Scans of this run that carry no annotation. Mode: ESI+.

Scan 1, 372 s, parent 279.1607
134.997 5; 145.055 6;
148.974 20; 151.170 4;
163.068 29; 167.031 6;
204.952 100; 237.948 4;
243.122 6; 261.121 72

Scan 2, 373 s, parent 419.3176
127.130 65; 148.964 19;
265.166 12; 275.105 100;
293.192 38; 340.030 6;
355.216 4; 356.312 12;
361.424 8; 373.223 6;
374.211 18; 376.941 6;
383.323 5; 384.226 5;
401.322 39; 402.190 6;
410.462 4

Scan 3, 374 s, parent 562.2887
147.129 6; 223.158 7;
241.128 6; 302.961 6;
311.069 6; 322.998 7;
369.194 7; 371.365 6;
432.272 12; 441.187 6;
462.782 7; 465.330 7;
469.433 6; 481.188 11;
483.267 11; 499.287 32;
501.364 6; 502.454 10;
517.244 100; 521.917 6;
526.384 7; 544.329 25

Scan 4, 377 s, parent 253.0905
111.083 4; 123.055 9;
155.087 5; 171.090 5;
175.002 9; 177.197 4;
193.131 14; 194.951 19;
197.105 13; 207.094 17;
211.000 16; 217.223 19;
225.229 7; 235.111 100;
235.976 9

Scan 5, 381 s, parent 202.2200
97.986 6; 114.154 12;
131.067 5; 142.078 100;
146.092 4; 156.846 4;
159.990 17; 160.955 47;
161.937 18; 166.206 4;
184.152 29; 185.158 54

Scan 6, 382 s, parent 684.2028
149.045 25; 167.056 8;
221.084 31; 223.064 6;
225.043 30; 239.095 14;
281.052 12; 285.010 23;
299.063 18; 341.018 59;
355.070 60; 359.029 100;
400.984 10; 418.994 5;
429.089 30; 475.002 6

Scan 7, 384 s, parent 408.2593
97.075 11; 99.093 9;
109.070 11; 111.055 7;
122.998 16; 141.164 5;
153.090 4; 215.216 5;
230.873 5; 259.090 18;
278.131 15; 310.799 5;
316.152 4; 329.310 19;
345.148 49; 348.060 6;
349.264 4; 363.169 80;
364.061 6; 373.136 8;
390.236 100; 391.187 12

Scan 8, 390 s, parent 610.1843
149.045 16; 221.085 29;
239.095 12; 266.999 4;
281.052 17; 285.010 38;
299.062 19; 344.977 5;
355.071 100; 400.985 12;
415.037 8; 418.996 7

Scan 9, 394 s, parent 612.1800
149.045 21; 151.042 9;
221.085 34; 222.084 8;
223.081 13; 239.094 15;
241.092 7; 281.052 11;
283.049 12; 285.010 35;
286.009 13; 287.007 27;
299.063 16; 301.060 14;
346.976 6; 355.071 75;
356.071 42; 357.068 100;
401.988 6; 402.981 18;
417.035 10; 420.994 8

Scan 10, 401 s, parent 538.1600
147.065 6; 149.045 100;
150.044 13; 151.042 28;
167.056 19; 169.053 7;
221.085 10; 225.044 8;
281.052 51; 282.052 25;
283.049 68; 299.062 80;
300.063 37; 301.059 100;
328.963 7; 343.018 9;
344.976 19; 345.976 11;
346.974 42; 359.029 7;
361.028 10; 417.034 25

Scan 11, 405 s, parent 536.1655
147.066 4; 149.045 57;
167.055 13; 221.084 12;
223.064 10; 239.095 6;
281.052 75; 299.062 100;
326.966 6; 341.018 10;
344.977 22; 359.029 15;
415.037 47

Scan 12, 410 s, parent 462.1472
381.264 4; 399.237 10;
417.350 7; 444.333 13;
445.088 100

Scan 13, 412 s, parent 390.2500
327.254 15; 345.166 13;
348.245 5; 372.204 100;
373.118 10

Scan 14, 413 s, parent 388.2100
163.030 24; 227.036 4;
283.249 5; 307.317 5;
309.238 6; 325.179 41;
326.293 5; 342.163 5;
343.183 100; 345.195 5;
370.398 14; 371.367 32

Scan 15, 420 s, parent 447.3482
99.098 12; 141.096 61;
149.070 6; 289.161 100;
307.162 35; 343.120 6;
384.424 6; 402.373 7;
429.306 10; 431.064 83

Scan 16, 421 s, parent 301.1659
171.163 6; 177.116 9;
191.122 7; 195.182 5;
196.246 5; 197.125 5;
214.107 12; 217.213 7;
219.037 11; 223.258 13;
227.188 5; 242.124 9;
243.288 9; 245.142 11;
252.056 5; 255.241 15;
256.242 19; 256.948 20;
260.062 33; 265.206 14;
283.131 100; 284.173 19

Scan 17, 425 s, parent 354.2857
103.059 100; 175.042 74;
336.271 11; 337.208 35

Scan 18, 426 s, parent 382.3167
103.042 100; 175.088 58;
284.311 8; 319.211 14;
322.291 6; 327.165 5;
337.127 43; 338.171 10;
346.287 10; 364.270 42;
365.364 27

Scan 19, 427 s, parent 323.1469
205.119 6; 211.133 4;
249.178 5; 263.143 10;
265.066 5; 269.157 4;
277.207 11; 278.145 16;
281.147 4; 282.069 4;
287.243 10; 291.352 13;
305.149 100; 306.180 5

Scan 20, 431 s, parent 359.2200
296.129 6; 299.050 5;
301.053 5; 303.054 5;
313.217 20; 314.093 100;
314.932 6; 318.961 4;
323.239 7; 327.186 4;
341.137 44; 342.130 6

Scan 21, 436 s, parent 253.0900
111.104 4; 123.091 5;
125.056 4; 151.137 5;
160.991 5; 165.044 5;
189.102 4; 193.085 12;
195.144 17; 207.090 6;
211.060 31; 217.150 25;
221.198 10; 235.120 100;
236.112 7

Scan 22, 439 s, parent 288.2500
106.086 100; 178.071 10;
227.201 30; 270.243 4;
288.253 50

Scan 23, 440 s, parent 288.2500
106.051 100; 227.181 29;
243.172 4; 270.192 11;
271.161 16

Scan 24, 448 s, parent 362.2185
99.082 38; 149.075 30;
247.091 100; 265.135 18;
297.245 5; 303.227 8;
305.167 5; 327.364 6;
345.258 31; 346.121 6

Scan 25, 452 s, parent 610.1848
149.045 19; 221.085 30;
239.095 13; 267.000 5;
281.051 16; 285.010 38;
299.062 22; 344.977 8;
355.070 100; 400.985 13;
415.037 9; 418.996 9

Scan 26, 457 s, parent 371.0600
116.968 16; 195.036 100;
268.950 10; 269.131 5;
310.997 9; 329.008 11;
353.045 4; 371.056 6

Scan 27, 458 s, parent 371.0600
111.065 6; 128.990 32;
147.014 26; 195.023 17;
241.143 35; 259.106 100;
269.188 22; 295.138 8;
311.080 9; 312.830 5;
325.323 8; 326.256 7;
328.972 58; 329.971 5;
353.096 31; 354.028 7;
355.109 35

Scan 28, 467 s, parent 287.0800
176.997 100; 177.821 5;
190.997 5; 227.112 17;
230.958 7; 241.143 4;
242.215 5; 245.155 26;
251.105 7; 269.144 43;
270.189 28

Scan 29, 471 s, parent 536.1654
147.066 5; 149.045 59;
167.055 12; 221.084 12;
223.063 10; 225.043 5;
239.095 5; 281.051 78;
299.062 100; 326.966 7;
341.018 9; 344.976 27;
359.029 14; 415.037 36

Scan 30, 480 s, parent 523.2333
107.005 12; 123.122 15;
221.182 12; 333.298 18;
403.149 18; 407.418 14;
429.478 23; 435.400 15;
437.901 19; 460.264 50;
460.920 12; 463.188 39;
465.339 77; 466.291 20;
477.533 30; 478.537 40;
487.739 21; 504.440 73;
505.279 100; 506.403 29;
507.230 14; 515.553 15

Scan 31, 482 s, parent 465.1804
258.953 4; 331.128 4;
387.146 59; 409.082 48;
433.151 100; 447.354 4;
448.098 7

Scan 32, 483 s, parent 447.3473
141.070 15; 289.124 20;
307.188 8; 391.065 100;
392.098 6; 431.159 21

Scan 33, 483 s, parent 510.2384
117.010 8; 181.026 5;
313.120 4; 321.029 9;
331.131 100; 369.183 13;
377.092 43; 387.194 52;
409.118 12; 433.154 89;
465.180 16

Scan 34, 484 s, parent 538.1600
149.045 92; 150.044 14;
151.042 23; 167.056 21;
184.074 8; 221.084 9;
223.066 11; 239.095 8;
281.052 62; 282.052 27;
283.049 70; 299.062 75;
300.063 34; 301.059 100;
328.962 11; 343.015 12;
344.979 14; 345.976 10;
346.975 23; 361.026 21;
416.035 11; 417.035 84

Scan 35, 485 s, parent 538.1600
281.059 7; 282.046 4;
283.075 13; 465.337 5;
505.120 39; 520.388 13;
521.200 100

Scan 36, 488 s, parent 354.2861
103.032 100; 175.058 62;
309.290 5; 336.193 10;
337.219 32

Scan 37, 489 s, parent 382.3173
103.042 100; 175.110 54;
319.275 8; 336.702 6;
337.327 39; 338.248 5;
347.319 7; 364.246 41;
365.393 16

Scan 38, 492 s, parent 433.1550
320.975 34; 322.891 16;
377.088 49; 378.159 4;
387.201 16; 388.210 100;
415.316 8

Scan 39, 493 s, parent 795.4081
185.070 17; 187.037 13;
199.184 5; 331.156 100;
332.245 5; 609.320 31;
610.378 7; 663.379 8;
763.370 5; 777.543 6

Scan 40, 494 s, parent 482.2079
279.162 7; 352.422 8;
383.988 10; 401.428 8;
408.239 7; 419.203 27;
421.832 5; 424.438 4;
425.063 4; 426.318 9;
437.236 31; 438.139 5;
453.257 7; 464.312 43;
465.249 100

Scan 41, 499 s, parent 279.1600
95.060 5; 109.148 5;
123.130 8; 137.077 10;
148.972 24; 151.152 9;
165.128 6; 167.068 5;
177.179 4; 179.024 5;
181.104 7; 195.188 5;
205.035 100; 209.179 9;
219.109 5; 223.185 18;
237.224 5; 243.187 17;
261.189 43

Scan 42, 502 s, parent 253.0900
99.130 7; 125.068 6;
141.144 5; 175.138 6;
177.149 12; 179.154 5;
193.102 11; 195.064 17;
197.179 7; 207.180 13;
211.105 22; 211.895 4;
217.163 17; 221.082 8;
235.175 100; 236.230 4

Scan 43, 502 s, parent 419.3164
149.023 17; 189.031 23;
245.094 100; 301.156 22

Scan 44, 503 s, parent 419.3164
85.106 20; 127.059 60;
148.958 13; 245.107 36;
265.296 8; 274.291 6;
275.135 100; 293.168 32;
301.123 95; 359.192 5;
363.314 8; 373.439 5;
374.324 9; 383.126 5;
401.237 25; 402.306 7

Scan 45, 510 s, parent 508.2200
122.096 23; 407.069 5;
421.357 20; 427.107 5;
445.271 11; 463.289 100;
465.108 9; 473.369 5;
490.188 27; 491.230 10

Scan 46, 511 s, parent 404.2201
113.084 19; 157.045 15;
169.029 28; 191.155 11;
212.245 10; 241.158 29;
274.225 15; 283.295 10;
285.305 14; 323.152 14;
325.309 19; 341.231 97;
342.854 8; 344.268 14;
346.951 9; 358.178 14;
359.226 100; 361.248 10;
369.392 10; 372.251 10;
386.319 77; 387.339 72

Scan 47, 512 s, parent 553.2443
409.314 6; 465.336 5;
466.316 10; 490.356 7;
495.240 100; 508.614 9;
534.553 9; 535.478 12;
536.439 5

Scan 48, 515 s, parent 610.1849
149.045 21; 221.085 32;
239.095 15; 267.000 5;
281.051 18; 285.010 38;
299.062 24; 344.977 5;
355.070 100; 400.985 14;
415.037 9; 418.995 8;
425.327 4

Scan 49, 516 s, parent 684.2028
149.045 31; 167.056 7;
221.085 34; 223.065 5;
225.043 32; 239.095 15;
267.001 6; 281.051 11;
285.010 22; 299.063 14;
341.018 70; 355.071 60;
359.029 100; 400.987 10;
418.991 6; 429.090 34

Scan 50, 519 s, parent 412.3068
103.138 15; 111.151 8;
121.105 15; 145.107 17;
175.104 20; 191.158 53;
215.183 36; 251.168 9;
279.156 9; 296.294 10;
307.226 10; 331.346 9;
335.239 12; 349.274 40;
353.321 28; 354.372 13;
367.319 100; 370.114 11;
371.088 11; 376.433 14;
394.189 83; 395.251 69

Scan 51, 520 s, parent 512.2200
449.371 10; 466.229 20;
467.171 100; 494.237 14;
495.186 15

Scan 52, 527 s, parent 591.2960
127.007 47; 465.199 100;
513.402 5; 517.209 5;
528.404 7; 531.301 5;
533.119 10; 546.260 7;
559.287 7; 573.347 17;
574.346 4

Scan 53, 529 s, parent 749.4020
185.083 27; 230.206 21;
244.190 5; 256.247 9;
285.280 4; 506.270 11;
520.379 10; 563.411 31;
564.582 12; 565.444 40;
603.404 63; 605.394 13;
617.429 100; 674.429 21;
676.096 5; 680.479 5;
731.573 15

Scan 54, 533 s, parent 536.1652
147.066 5; 149.045 57;
167.056 11; 184.074 5;
221.085 14; 223.064 10;
225.043 4; 239.095 5;
281.052 78; 299.062 100;
326.966 6; 341.018 11;
344.977 22; 359.029 17;
415.037 47

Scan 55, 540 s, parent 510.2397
331.131 48; 369.184 9;
377.092 21; 387.194 76;
409.118 19; 433.155 100;
465.181 72

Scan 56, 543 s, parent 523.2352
278.226 7; 341.327 8;
381.224 9; 384.696 7;
411.724 8; 424.139 7;
431.371 9; 437.102 7;
439.062 8; 447.027 13;
449.339 11; 463.366 42;
465.208 61; 466.083 8;
468.398 7; 477.443 11;
478.423 21; 479.228 8;
487.392 9; 504.419 30;
505.397 100; 506.367 25

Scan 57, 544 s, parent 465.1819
97.005 4; 117.010 8;
175.015 6; 181.026 5;
181.062 6; 229.099 17;
285.162 4; 313.120 6;
321.029 7; 331.131 100;
369.187 14; 377.092 39;
387.195 40; 409.111 20;
433.155 76

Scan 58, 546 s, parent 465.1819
369.363 5; 377.329 4;
387.175 72; 388.142 5;
402.158 4; 407.117 5;
408.110 7; 409.102 64;
419.667 4; 420.391 7;
429.403 5; 433.159 100;
434.127 4; 447.191 29;
448.144 31

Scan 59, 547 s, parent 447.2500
85.111 22; 99.120 8;
141.062 78; 148.981 10;
273.256 58; 289.036 100;
307.216 33; 384.382 8;
389.216 8; 391.159 11;
401.454 6; 402.277 14;
429.233 31; 430.241 8;
431.066 91

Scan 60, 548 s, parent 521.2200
195.080 8; 227.275 9;
281.059 13; 349.264 8;
351.393 9; 383.247 23;
447.350 11; 449.143 11;
458.175 10; 458.991 8;
461.242 9; 463.160 18;
465.260 16; 466.307 9;
475.219 28; 476.210 17;
502.456 61; 503.444 100;
504.348 40; 505.137 10;
509.151 10; 512.896 11

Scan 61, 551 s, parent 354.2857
103.058 100; 175.001 72;
336.039 6; 337.153 38

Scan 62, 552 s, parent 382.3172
103.031 100; 175.084 53;
222.123 4; 319.227 7;
336.247 7; 337.265 29;
364.329 29; 365.244 18

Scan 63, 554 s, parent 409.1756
111.052 5; 113.057 5;
123.074 12; 153.165 5;
235.112 6; 271.168 5;
309.236 8; 310.234 6;
335.308 10; 341.273 5;
346.247 14; 349.271 33;
351.220 12; 353.188 6;
363.398 9; 364.289 19;
367.367 5; 368.167 5;
373.363 16; 374.410 6;
391.211 100; 392.356 15

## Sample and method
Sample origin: Mus musculus
Acquired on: LTQ Orbitrap Velos
Sample: material: lung; time: 2 days; method: lipidomics LC-MS/MS positive mode, LTQ Orbitrap Velos
Data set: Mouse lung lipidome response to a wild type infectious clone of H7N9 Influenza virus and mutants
